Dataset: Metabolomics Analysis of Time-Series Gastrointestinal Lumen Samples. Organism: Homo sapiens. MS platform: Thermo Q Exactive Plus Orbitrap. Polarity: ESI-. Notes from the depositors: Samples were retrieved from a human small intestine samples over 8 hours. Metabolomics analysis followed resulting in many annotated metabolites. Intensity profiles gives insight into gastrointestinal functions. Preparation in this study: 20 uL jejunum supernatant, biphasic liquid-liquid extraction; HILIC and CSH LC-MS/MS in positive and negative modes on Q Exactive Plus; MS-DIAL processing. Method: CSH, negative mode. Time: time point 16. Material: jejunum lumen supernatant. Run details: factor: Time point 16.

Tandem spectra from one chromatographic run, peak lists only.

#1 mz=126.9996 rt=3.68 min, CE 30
75.1708,100;
92.9999,82;
118.7201,85

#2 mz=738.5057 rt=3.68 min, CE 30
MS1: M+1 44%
71.0385,4;
78.9576,5;
152.9939,15;
219.8050,6;
279.2318,100;
281.2463,10;
738.5103,59

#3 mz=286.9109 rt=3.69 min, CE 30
214.9128,5;
232.9235,100

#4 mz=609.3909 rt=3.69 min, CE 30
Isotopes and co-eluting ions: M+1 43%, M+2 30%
99.8980,90;
130.0272,66;
180.8035,82;
288.0972,92;
304.2119,100;
496.3285,85

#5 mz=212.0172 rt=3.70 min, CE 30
92.0489,32;
134.0265,8;
136.0420,26;
140.9998,31;
146.0958,49;
148.1115,100;
156.0107,22

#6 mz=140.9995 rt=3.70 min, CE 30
72.8501,97;
74.0771,80;
89.7022,87;
100.6756,100;
110.9844,89

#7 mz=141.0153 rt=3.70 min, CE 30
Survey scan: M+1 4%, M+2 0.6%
75.8067,100

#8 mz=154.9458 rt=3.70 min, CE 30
72.9912,1;
154.9458,100

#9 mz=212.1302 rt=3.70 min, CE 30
92.0490,31;
134.0264,6;
136.0421,23;
140.9998,33;
146.0958,46;
148.1115,100;
156.0107,23

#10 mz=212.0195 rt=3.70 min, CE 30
92.0489,30;
136.0422,22;
140.9999,35;
146.0959,43;
148.1116,100;
156.0109,21

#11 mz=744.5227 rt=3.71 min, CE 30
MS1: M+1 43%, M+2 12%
121.1357,1;
128.0442,1;
186.1254,1;
464.2815,15;
478.8945,1;
744.5224,100

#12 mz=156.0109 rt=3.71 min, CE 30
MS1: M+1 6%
78.9717,2;
79.9794,1;
92.0489,45;
101.8780,1;
156.0109,100

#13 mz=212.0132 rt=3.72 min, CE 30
92.0488,31;
136.0423,24;
140.9998,33;
146.0959,50;
148.1115,100;
156.0106,23

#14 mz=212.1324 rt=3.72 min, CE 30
92.0490,31;
134.0263,6;
136.0420,21;
140.9998,35;
146.0958,48;
148.1116,100;
156.0108,21;
197.0780,7

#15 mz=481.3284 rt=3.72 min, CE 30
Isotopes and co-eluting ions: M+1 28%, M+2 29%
203.0445,26;
234.9755,23;
391.2340,100

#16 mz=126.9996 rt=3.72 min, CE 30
80.1667,100;
84.0628,98

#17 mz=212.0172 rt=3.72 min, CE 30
92.0490,31;
134.0262,7;
136.0420,24;
140.9999,38;
146.0960,48;
148.1116,100;
156.0110,22

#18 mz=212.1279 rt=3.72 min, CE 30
92.0489,31;
134.0266,7;
136.0421,26;
140.9997,31;
146.0959,45;
148.1115,100;
156.0109,21

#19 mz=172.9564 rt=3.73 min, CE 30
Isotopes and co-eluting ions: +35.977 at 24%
154.9457,100;
172.9563,20

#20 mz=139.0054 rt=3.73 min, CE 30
96.9584,100;
126.9310,3;
131.1474,3;
139.0053,28

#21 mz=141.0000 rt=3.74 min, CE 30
98.9543,100;
127.5185,73

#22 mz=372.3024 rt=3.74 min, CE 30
202.9289,76;
245.1615,88;
304.2227,100;
329.0561,70

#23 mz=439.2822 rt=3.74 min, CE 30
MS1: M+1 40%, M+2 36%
76.1968,84;
79.7612,76;
89.2914,72;
142.6504,81;
146.2229,75;
150.3742,74;
154.4140,66;
420.8564,100

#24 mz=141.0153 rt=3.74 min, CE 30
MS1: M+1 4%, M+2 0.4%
74.9072,71;
75.2969,68;
91.2077,96;
98.9543,100;
119.1770,74;
141.0191,91

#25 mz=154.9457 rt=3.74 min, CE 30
72.9913,2;
80.9102,1;
108.0391,1;
115.9069,1;
120.1125,1;
154.9457,100

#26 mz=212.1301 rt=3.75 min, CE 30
92.0490,33;
134.0265,6;
136.0419,24;
140.9998,31;
146.0959,51;
148.1115,100;
156.0110,24

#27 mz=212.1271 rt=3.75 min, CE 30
92.0489,30;
134.0261,5;
136.0420,23;
140.9998,32;
146.0957,46;
148.1116,100;
156.0108,23

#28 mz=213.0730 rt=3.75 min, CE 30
92.0489,2;
93.0523,2;
136.0427,1;
137.0453,1;
140.9999,1;
142.0031,2;
147.0994,5;
148.1117,1;
149.1150,10;
156.0108,1;
157.0142,1;
213.0768,100

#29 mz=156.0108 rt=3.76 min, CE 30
78.9719,2;
79.9795,2;
92.0489,44;
156.0109,100

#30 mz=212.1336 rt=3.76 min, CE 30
92.0489,28;
134.0265,7;
136.0421,24;
140.9998,29;
146.0958,50;
148.1115,100;
156.0108,21

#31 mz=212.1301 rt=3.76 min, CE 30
92.0490,30;
134.0266,6;
136.0419,24;
140.9998,34;
146.0958,54;
148.1115,100;
156.0108,26

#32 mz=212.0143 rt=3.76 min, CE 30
92.0489,30;
134.0265,6;
136.0421,24;
140.9999,37;
146.0958,51;
148.1115,100;
156.0107,23

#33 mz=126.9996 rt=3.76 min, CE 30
93.7858,80;
99.4438,86;
120.8058,100

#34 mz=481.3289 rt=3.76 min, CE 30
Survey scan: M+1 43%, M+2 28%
71.8962,21;
200.1521,27;
201.2134,49;
259.2509,23;
277.2949,26;
391.2320,100

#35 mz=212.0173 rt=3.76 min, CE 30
92.0489,32;
134.0266,5;
136.0421,22;
140.9999,33;
146.0959,48;
148.1115,100;
156.0109,19

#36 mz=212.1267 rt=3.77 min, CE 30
92.0490,28;
134.0261,5;
136.0422,23;
140.9998,34;
146.0957,50;
148.1115,100;
156.0106,22

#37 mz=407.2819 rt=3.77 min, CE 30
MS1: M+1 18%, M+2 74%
311.2943,100

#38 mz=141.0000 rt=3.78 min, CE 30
75.5099,83;
76.7716,81;
89.6616,100

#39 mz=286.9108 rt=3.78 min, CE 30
197.0653,9;
214.9135,6;
232.9235,100

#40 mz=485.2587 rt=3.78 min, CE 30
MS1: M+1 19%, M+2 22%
121.0725,4;
154.9457,64;
157.1281,4;
172.9565,100;
203.0562,8;
254.2885,6;
311.2957,19

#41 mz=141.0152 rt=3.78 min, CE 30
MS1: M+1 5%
74.1365,100;
81.3479,83;
109.8537,88;
130.9906,84

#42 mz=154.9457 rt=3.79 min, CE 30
72.9914,1;
79.9030,1;
81.8871,1;
154.9457,100

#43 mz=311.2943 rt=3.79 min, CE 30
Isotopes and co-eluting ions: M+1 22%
77.8216,1;
311.2943,100

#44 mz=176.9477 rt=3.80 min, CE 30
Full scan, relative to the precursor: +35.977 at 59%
94.9789,8;
156.9414,100;
158.9369,10;
176.9483,15

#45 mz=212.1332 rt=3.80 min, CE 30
92.0489,33;
134.0270,5;
136.0421,21;
140.9998,28;
146.0957,48;
148.1115,100;
156.0108,20

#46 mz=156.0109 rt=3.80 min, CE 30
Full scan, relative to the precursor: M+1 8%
78.9719,2;
79.9795,4;
92.0489,50;
156.0108,100

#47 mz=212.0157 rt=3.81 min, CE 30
92.0490,32;
134.0266,6;
136.0423,22;
141.0000,33;
146.0958,49;
148.1116,100;
156.0111,23

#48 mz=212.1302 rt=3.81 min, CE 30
92.0489,29;
134.0265,5;
136.0420,27;
141.0000,36;
146.0958,48;
148.1115,100;
156.0109,23

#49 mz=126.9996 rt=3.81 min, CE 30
77.5625,97;
92.7981,82;
98.6311,93;
109.3730,86;
111.8830,90;
121.5680,100

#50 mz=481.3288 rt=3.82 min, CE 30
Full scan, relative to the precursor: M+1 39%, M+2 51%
70.9337,26;
107.9119,27;
154.9614,25;
194.0420,27;
391.2314,100

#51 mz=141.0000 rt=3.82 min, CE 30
108.9437,100

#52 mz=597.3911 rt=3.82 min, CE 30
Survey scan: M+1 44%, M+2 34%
100.5863,47;
101.3142,39;
104.8964,43;
199.3277,100;
512.2258,50

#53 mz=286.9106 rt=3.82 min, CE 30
214.9128,3;
232.9235,100

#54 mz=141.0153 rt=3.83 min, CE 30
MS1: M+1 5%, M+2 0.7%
87.7828,100;
95.4399,90;
97.6922,85;
117.5866,86;
124.9658,85

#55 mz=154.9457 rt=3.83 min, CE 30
72.9913,1;
91.0939,1;
128.0193,1;
154.9457,100

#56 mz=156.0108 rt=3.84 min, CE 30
78.9718,2;
79.9796,2;
92.0489,46;
131.1632,1;
156.0108,100

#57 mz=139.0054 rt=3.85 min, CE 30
96.9585,100;
112.6835,3;
113.4722,3;
130.3986,3;
139.0055,31

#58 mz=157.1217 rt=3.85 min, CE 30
75.0071,3;
93.0521,11;
98.9373,14;
113.0956,4;
113.9246,53;
157.1219,100

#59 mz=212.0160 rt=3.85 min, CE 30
92.0489,30;
134.0261,7;
136.0422,23;
140.9998,33;
146.0959,44;
148.1115,100;
156.0109,21

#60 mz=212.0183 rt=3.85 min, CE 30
92.0490,32;
134.0265,7;
136.0420,24;
140.9999,38;
146.0959,49;
148.1116,100;
156.0109,24

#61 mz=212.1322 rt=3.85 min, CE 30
92.0489,35;
134.0265,6;
136.0423,28;
140.9998,35;
146.0960,45;
148.1116,100;
156.0108,23

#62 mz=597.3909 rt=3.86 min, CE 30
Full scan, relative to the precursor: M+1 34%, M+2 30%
73.0187,78;
78.6690,83;
108.8046,100;
119.7109,87;
142.6892,83;
590.4365,99

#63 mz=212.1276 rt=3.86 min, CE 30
92.0490,29;
134.0272,7;
136.0420,21;
140.9998,35;
146.0959,45;
148.1116,100;
156.0109,20
